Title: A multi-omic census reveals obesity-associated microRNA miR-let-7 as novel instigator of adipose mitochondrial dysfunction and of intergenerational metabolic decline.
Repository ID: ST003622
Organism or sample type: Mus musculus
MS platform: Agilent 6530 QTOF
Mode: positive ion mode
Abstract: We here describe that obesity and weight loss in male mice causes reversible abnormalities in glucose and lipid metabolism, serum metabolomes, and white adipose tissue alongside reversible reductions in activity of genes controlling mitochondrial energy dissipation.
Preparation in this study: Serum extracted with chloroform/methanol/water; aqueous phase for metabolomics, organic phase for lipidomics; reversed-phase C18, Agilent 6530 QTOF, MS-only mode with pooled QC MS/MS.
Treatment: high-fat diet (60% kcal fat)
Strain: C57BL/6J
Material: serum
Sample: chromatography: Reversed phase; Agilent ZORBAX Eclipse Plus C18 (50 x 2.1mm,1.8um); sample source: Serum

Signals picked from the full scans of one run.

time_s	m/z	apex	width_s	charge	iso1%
78	126.020	1.7e3	6	-	-
78	186.073	1.6e3	3	-	-
78	59.060	7.0e2	3	-	-
79	165.012	3.4e3	2	-	-
79	158.003	2.7e3	6	-	-
79	130.008	8.1e2	5	-	-
79	215.013	7.6e2	5	-	-
79	270.957	3.3e3	2	-	-
79	234.980	7.5e2	4	-	-
79	113.034	2.6e3	2	-	-
79	294.019	2.6e3	2	-	-
79	220.117	2.5e3	2	-	-
79	315.999	2.4e3	3	-	-
79	250.973	2.0e3	3	-	-
79	167.032	1.6e3	1	-	-
79	418.984	1.5e3	3	-	-
79	343.161	1.1e3	2	-	-
80	571.038	4.2e3	2	1	22
80	408.241	2.4e3	2	-	-
80	286.138	1.9e3	1	-	-
80	259.004	1.9e3	1	-	-
80	541.084	1.5e3	2	-	-
80	177.086	1.1e3	3	-	-
80	199.069	8.6e2	2	-	-
80	188.009	7.7e2	2	-	-
80	144.101	3.5e3	2	-	-
80	359.047	3.4e3	2	-	-
80	390.983	2.6e3	2	-	-
80	337.064	2.4e3	1	-	-
80	397.032	2.3e3	2	-	-
80	126.026	2.0e3	1	-	-
80	268.963	1.8e3	2	-	-
80	375.012	1.6e3	2	-	-
80	245.064	1.2e3	3	-	-
80	379.032	1.2e3	2	-	-
80	633.068	9.6e2	2	-	-
80	565.021	9.0e2	2	-	-
80	280.272	7.8e2	1	-	-
80	550.051	7.8e2	1	-	-
80	176.055	2.1e3	2	-	-
80	447.688	2.0e3	2	-	-
80	443.058	1.8e3	1	-	-
80	258.107	1.3e3	3	-	-
80	309.032	1.2e3	2	-	-
80	894.365	9.8e2	2	-	-
80	158.042	9.6e2	2	-	-
80	426.061	8.2e2	3	-	-
81	157.011	3.3e3	1	-	-
81	198.036	3.0e3	2	-	-
81	310.976	2.5e3	4	-	-
81	190.118	2.0e3	2	-	-
81	593.020	1.2e3	2	-	-
81	404.017	1.2e3	2	1	35
81	388.046	1.0e3	2	-	-
81	387.045	8.1e2	2	-	-
81	270.960	3.0e3	2	-	-
81	198.092	1.4e3	2	-	-
81	150.979	1.2e3	3	-	-
81	373.052	1.2e3	2	-	-
81	500.984	1.1e3	3	-	-
81	579.113	8.3e2	2	-	-
81	325.015	1.5e3	2	-	-
81	286.934	9.2e2	3	-	-
81	332.958	9.1e2	3	-	-
81	404.173	8.1e2	2	-	-
82	578.117	3.1e3	2	-	-
82	362.051	2.4e3	2	-	-
82	126.020	1.9e3	9	-	-
82	279.571	1.7e3	2	-	-
82	143.116	1.4e3	3	-	-
82	644.059	9.8e2	2	-	-
82	127.038	9.6e2	7	-	-
82	234.984	8.0e2	2	-	-
82	419.311	7.8e2	5	-	-
82	192.961	7.0e2	2	-	-
82	318.082	1.5e3	2	-	-
82	164.923	1.3e3	2	-	-
82	158.116	9.8e2	2	-	-
82	181.010	4.3e3	2	-	-
82	61.011	2.7e3	2	-	-
82	134.077	2.4e3	3	-	-
82	160.132	1.9e3	8	-	-
82	110.036	1.6e3	2	-	-
82	365.058	1.3e3	1	-	-
82	466.052	8.1e2	2	-	-
83	172.040	4.1e3	2	-	-
83	273.084	4.1e3	2	-	-
83	63.045	2.6e3	2	-	-
83	140.068	2.4e3	2	-	-
83	233.983	2.4e3	3	-	-
83	181.069	1.6e3	3	-	-
83	320.096	1.5e3	1	-	-
83	427.090	1.1e3	8	-	-
83	248.032	1.0e3	2	-	-
83	174.034	1.0e3	3	-	-
83	364.055	8.1e2	2	-	-
83	98.984	3.4e3	7	-	-
83	373.038	2.0e3	1	-	-
83	45.035	1.1e3	3	-	-
83	119.034	1.0e3	2	-	-
83	121.139	3.7e3	7	-	-
83	185.055	2.2e3	2	-	-
83	405.027	1.5e3	4	-	-
83	74.061	1.5e3	3	-	-
83	117.071	1.0e3	3	-	-
83	311.126	1.0e3	2	-	-
83	398.067	8.2e2	3	-	-
84	156.072	2.8e3	9	-	-
84	466.981	2.2e3	4	-	-
84	120.066	2.1e3	17	-	-
84	472.987	1.4e3	5	-	-
84	163.075	1.2e3	2	-	-
84	570.960	9.1e2	4	-	-
84	133.924	7.8e2	3	-	-
84	356.948	7.8e2	2	-	-
84	351.055	3.1e3	2	-	-
84	879.024	1.8e3	3	1	34
84	186.075	1.3e3	4	-	-
84	910.960	1.0e3	3	-	-
84	272.005	9.9e2	2	-	-
84	784.970	9.6e2	3	-	-
84	450.120	8.8e2	2	-	-
84	894.995	8.4e2	3	-	-
84	256.085	7.2e2	2	-	-
84	437.974	4.3e3	3	-	-
84	157.013	4.0e3	2	-	-
84	615.034	4.0e3	2	1	22
84	139.002	3.5e3	3	-	-
84	674.970	2.4e3	2	1	29
84	212.007	2.3e3	3	-	-
84	111.008	2.0e3	2	-	-
84	427.014	1.8e3	5	-	-
84	225.149	1.5e3	3	-	-
84	645.019	1.4e3	3	1	30
84	61.039	1.3e3	18	-	-
84	888.978	1.2e3	2	1	45
84	901.003	1.2e3	3	-	-
84	652.986	1.1e3	2	-	-
84	415.971	9.2e2	3	-	-
84	118.206	9.1e2	3	-	-
84	164.092	9.0e2	7	-	-
84	142.084	8.8e2	4	-	-
84	113.503	8.7e2	2	-	-
85	460.961	3.1e3	3	1	21
85	444.996	2.8e3	3	-	-
85	423.007	2.7e3	3	-	-
85	491.088	2.4e3	2	-	-
85	623.024	1.4e3	2	-	-
85	176.104	1.4e3	3	-	-
85	680.990	1.2e3	3	-	-
85	436.986	1.0e3	3	-	-
85	528.093	8.5e2	2	-	-
85	459.956	7.1e2	2	-	-
85	252.973	4.0e3	4	-	-
85	637.015	2.3e3	2	-	-
85	431.008	2.2e3	3	-	-
85	136.507	1.6e3	3	-	-
85	334.972	1.6e3	3	-	-
85	658.996	1.3e3	3	-	-
85	43.019	9.0e2	3	-	-
85	158.153	2.2e3	2	-	-
85	186.078	1.1e3	2	-	-
85	411.040	1.1e3	4	-	-
85	134.043	8.0e2	3	-	-
85	452.996	7.7e2	4	-	-
85	603.070	7.1e2	3	-	-
86	193.117	4.4e3	2	-	-
86	397.055	1.4e3	4	-	-
86	328.990	1.0e3	4	-	-
86	174.955	1.0e3	3	-	-
86	356.953	7.9e2	3	-	-
86	694.139	7.1e2	13	-	-
86	290.134	3.2e3	3	-	-
86	258.981	1.9e3	2	-	-
86	126.052	1.9e3	2	-	-
86	242.983	9.0e2	4	-	-
86	42.034	8.8e2	8	-	-
86	335.171	8.7e2	2	-	-
86	198.092	8.5e2	5	-	-
86	170.081	3.8e3	2	-	-
86	206.032	1.2e3	5	-	-
86	148.004	9.1e2	4	-	-
87	511.256	2.3e3	3	2	33
87	263.076	1.3e3	15	-	-
87	128.069	9.7e2	7	-	-
87	96.044	9.5e2	2	-	-
87	150.975	8.2e2	2	-	-
87	341.175	2.8e3	2	3	55
87	334.094	9.9e2	3	-	-
87	256.128	8.4e2	2	-	-
87	166.086	3.8e3	2	-	-
87	172.957	2.8e3	14	-	-
87	291.120	1.5e3	2	-	-
87	80.948	1.2e3	2	-	-
87	174.953	1.1e3	6	-	-
87	142.949	1.1e3	3	-	-
87	113.963	8.2e2	5	-	-
88	220.127	8.9e2	5	-	-
88	127.041	8.8e2	2	-	-
88	124.092	7.1e2	2	-	-
